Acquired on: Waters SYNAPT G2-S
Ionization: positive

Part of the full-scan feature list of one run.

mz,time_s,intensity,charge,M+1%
297.082,500,5.0e2,-,-
293.108,500,3.0e2,-,-
371.100,500,3.0e2,-,-
220.177,500,2.4e2,-,-
192.961,502,3.1e2,-,-
200.951,502,3.0e2,-,-
194.924,502,2.5e2,-,-
282.221,504,2.9e2,-,-
281.051,505,1.2e3,-,-
219.174,505,1.0e3,-,-
271.262,505,6.7e2,-,-
196.919,507,1.8e3,-,-
168.925,507,1.0e3,-,-
178.909,507,9.4e2,-,-
191.940,507,8.0e2,-,-
182.941,507,3.8e2,-,-
218.868,507,3.7e2,-,-
214.930,508,7.8e2,-,-
159.969,508,4.5e2,-,-
281.051,511,1.7e3,-,-
219.173,511,1.1e3,-,-
170.097,511,9.1e2,-,-
223.064,511,6.1e2,-,-
133.065,511,6.0e2,-,-
257.247,511,5.3e2,-,-
178.131,511,3.9e2,-,-
281.050,516,1.4e3,-,-
179.107,516,1.1e3,1,15
159.117,516,9.4e2,-,-
219.174,516,9.4e2,-,-
299.062,516,6.1e2,-,-
355.070,516,4.2e2,-,-
299.294,516,3.7e2,-,-
163.111,516,2.6e2,-,-
174.972,518,5.4e2,-,-
196.920,519,1.6e3,-,-
174.985,519,3.3e2,-,-
189.000,519,3.0e2,-,-
248.966,519,2.8e2,-,-
280.873,519,2.4e2,-,-
